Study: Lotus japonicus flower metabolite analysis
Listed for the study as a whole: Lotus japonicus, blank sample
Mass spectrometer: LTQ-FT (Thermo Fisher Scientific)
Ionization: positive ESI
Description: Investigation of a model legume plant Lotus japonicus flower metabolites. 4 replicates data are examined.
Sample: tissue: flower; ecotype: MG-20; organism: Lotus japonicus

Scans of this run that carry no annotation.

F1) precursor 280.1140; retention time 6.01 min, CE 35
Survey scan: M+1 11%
High (25-100%): 133.036; 148.132.

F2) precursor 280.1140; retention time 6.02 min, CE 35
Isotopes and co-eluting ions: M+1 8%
High (25-100%): 132.975; 148.124.

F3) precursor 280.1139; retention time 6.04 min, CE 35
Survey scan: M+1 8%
High (25-100%): 133.007; 148.027.

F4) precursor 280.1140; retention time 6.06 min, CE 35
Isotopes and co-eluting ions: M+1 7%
Low (0-5%): 261.168. High (25-100%): 133.044; 148.000.

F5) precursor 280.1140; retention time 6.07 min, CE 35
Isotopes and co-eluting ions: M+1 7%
Low (0-5%): 205.001. Mid (5-25%): 261.101. High (25-100%): 132.997; 148.090.

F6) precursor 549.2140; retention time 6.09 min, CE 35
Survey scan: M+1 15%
Low (0-5%): 162.862; 255.964; 294.961; 325.031. High (25-100%): 254.940; 416.785.

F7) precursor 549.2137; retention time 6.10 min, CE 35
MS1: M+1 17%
Low (0-5%): 401.953. Mid (5-25%): 162.908; 324.885. High (25-100%): 254.962; 416.865.

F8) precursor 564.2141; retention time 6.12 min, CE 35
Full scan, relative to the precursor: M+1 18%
Low (0-5%): 162.798; 237.131; 324.951. High (25-100%): 254.970; 416.849.

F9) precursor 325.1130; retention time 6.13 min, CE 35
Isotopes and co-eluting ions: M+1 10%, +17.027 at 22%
Low (0-5%): 216.944; 247.033; 268.203. Mid (5-25%): 126.975; 145.090; 163.032; 253.001; 258.966; 271.017; 306.944. High (25-100%): 288.849.

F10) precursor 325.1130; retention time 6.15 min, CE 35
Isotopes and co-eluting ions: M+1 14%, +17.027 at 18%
Low (0-5%): 127.022; 217.033; 223.130; 247.157; 258.266; 268.203. Mid (5-25%): 145.076; 162.912; 253.159; 258.903; 270.977; 306.973. High (25-100%): 288.811.

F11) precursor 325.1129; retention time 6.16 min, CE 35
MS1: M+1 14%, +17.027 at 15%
Low (0-5%): 217.012; 223.042; 247.066; 258.168; 268.219. Mid (5-25%): 127.069; 144.991; 162.948; 253.046; 258.817; 288.281; 307.008. High (25-100%): 271.049; 288.885.

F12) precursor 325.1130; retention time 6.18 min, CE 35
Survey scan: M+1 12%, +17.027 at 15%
Low (0-5%): 127.077; 223.087; 247.127; 258.118; 268.251. Mid (5-25%): 145.007; 162.923; 253.065; 258.999; 270.976; 307.028. High (25-100%): 288.846.

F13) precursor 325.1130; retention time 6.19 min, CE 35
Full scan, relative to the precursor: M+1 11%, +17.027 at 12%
Low (0-5%): 217.080; 223.017; 246.995; 268.248. Mid (5-25%): 127.044; 145.059; 162.988; 253.099; 258.283; 258.904; 288.229; 306.979. High (25-100%): 271.028; 288.885.

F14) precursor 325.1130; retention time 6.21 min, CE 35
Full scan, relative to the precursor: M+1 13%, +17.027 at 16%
Low (0-5%): 217.105; 223.025; 247.124; 264.208; 268.247. Mid (5-25%): 127.114; 145.112; 162.914; 253.020; 258.796; 271.030; 288.239; 307.108. High (25-100%): 288.865.

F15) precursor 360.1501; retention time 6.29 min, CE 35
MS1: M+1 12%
Low (0-5%): 145.109; 180.020; 180.844; 325.979; 342.860. Mid (5-25%): 162.955; 288.965; 342.078. High (25-100%): 324.867.

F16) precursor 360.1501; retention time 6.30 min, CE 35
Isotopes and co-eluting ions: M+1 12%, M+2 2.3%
Low (0-5%): 145.030; 180.040; 180.926; 271.018; 343.003. Mid (5-25%): 162.906; 288.928; 324.308; 326.032; 342.057. High (25-100%): 324.909.

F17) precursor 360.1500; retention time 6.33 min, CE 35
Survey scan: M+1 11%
Low (0-5%): 144.958; 180.074; 198.072. Mid (5-25%): 162.992; 288.967; 326.007; 342.029; 342.905. High (25-100%): 324.837.

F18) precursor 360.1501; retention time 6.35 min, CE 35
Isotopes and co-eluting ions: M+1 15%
Low (0-5%): 145.086; 180.017; 325.900; 342.826. Mid (5-25%): 162.906; 289.027; 341.998. High (25-100%): 324.890.

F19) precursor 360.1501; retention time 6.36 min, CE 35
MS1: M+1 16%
Low (0-5%): 180.017; 198.068; 325.958; 342.933. Mid (5-25%): 163.055; 288.873; 342.104. High (25-100%): 324.912.

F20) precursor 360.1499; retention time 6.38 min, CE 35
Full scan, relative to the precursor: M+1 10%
Low (0-5%): 145.041; 163.032; 180.048; 325.890. Mid (5-25%): 288.810; 342.071; 342.979. High (25-100%): 324.889.

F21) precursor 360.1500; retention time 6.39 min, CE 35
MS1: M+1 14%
Low (0-5%): 180.020; 198.023; 306.895; 325.891. Mid (5-25%): 162.996; 289.062; 342.099; 342.861. High (25-100%): 324.874.

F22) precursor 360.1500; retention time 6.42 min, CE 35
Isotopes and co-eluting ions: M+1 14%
Low (0-5%): 145.144; 162.954; 180.012; 197.999; 259.019; 306.164. Mid (5-25%): 288.868; 306.924. High (25-100%): 324.857; 342.676.

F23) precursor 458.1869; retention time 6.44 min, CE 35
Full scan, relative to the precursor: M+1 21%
Mid (5-25%): 158.151; 160.124. High (25-100%): 227.115; 235.923; 254.092; 260.180; 278.039; 289.306; 296.139; 324.884; 340.351; 342.099; 396.972; 440.367.

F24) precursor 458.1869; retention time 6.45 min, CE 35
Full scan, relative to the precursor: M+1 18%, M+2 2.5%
Mid (5-25%): 323.019. High (25-100%): 277.832; 296.053; 343.001.

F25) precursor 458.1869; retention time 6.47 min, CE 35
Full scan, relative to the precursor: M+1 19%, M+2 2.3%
High (25-100%): 277.005; 277.779; 288.842; 295.280; 295.935.

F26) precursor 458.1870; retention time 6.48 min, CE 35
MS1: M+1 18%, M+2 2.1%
High (25-100%): 162.890; 277.781; 296.217; 327.044.

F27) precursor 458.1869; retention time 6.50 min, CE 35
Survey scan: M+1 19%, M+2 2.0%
High (25-100%): 277.947; 295.066; 295.723; 342.911.

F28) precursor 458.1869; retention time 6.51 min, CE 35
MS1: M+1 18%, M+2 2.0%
Mid (5-25%): 289.138; 295.697; 296.317. High (25-100%): 277.331; 278.044; 342.351.

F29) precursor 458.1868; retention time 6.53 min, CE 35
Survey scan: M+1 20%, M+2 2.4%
Mid (5-25%): 192.878. High (25-100%): 277.987; 296.058; 437.954.

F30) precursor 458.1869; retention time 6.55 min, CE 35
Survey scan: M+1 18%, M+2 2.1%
Mid (5-25%): 132.949; 278.179; 342.056. High (25-100%): 145.108; 162.948; 295.933.

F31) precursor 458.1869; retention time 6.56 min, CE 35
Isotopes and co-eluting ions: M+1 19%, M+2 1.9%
High (25-100%): 162.832; 276.781; 278.231; 295.788; 324.706; 422.507.

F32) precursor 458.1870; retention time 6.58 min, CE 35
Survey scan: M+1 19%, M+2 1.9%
High (25-100%): 277.551; 295.873; 326.274.

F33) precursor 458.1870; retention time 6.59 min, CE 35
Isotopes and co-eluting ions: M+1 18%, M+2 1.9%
Mid (5-25%): 324.451. High (25-100%): 277.548; 295.682.

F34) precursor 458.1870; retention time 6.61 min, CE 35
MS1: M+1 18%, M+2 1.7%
High (25-100%): 277.147; 277.937; 296.209; 439.959.

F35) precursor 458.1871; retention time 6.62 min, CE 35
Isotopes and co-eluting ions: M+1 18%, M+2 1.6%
Mid (5-25%): 133.103; 259.012; 326.215; 348.784. High (25-100%): 278.082; 294.846; 295.758.

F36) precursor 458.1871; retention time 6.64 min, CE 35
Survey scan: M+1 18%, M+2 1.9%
Mid (5-25%): 288.831; 324.938; 421.047. High (25-100%): 277.915; 295.780.

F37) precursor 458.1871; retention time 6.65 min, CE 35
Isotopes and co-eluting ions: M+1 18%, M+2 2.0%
High (25-100%): 278.215; 296.020; 306.850; 315.150.

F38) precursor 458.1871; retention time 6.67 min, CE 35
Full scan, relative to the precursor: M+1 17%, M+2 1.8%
Mid (5-25%): 133.100; 187.022; 295.937; 325.047; 413.505. High (25-100%): 278.202; 295.189.

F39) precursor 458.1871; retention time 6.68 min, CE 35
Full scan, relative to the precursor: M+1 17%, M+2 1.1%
Mid (5-25%): 264.293; 295.166; 411.044; 441.155. High (25-100%): 277.196; 278.292; 296.077; 343.173; 344.167.

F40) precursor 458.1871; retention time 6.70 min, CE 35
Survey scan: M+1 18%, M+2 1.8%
Mid (5-25%): 324.686; 406.228. High (25-100%): 278.056; 294.997; 295.861; 318.374; 439.941.
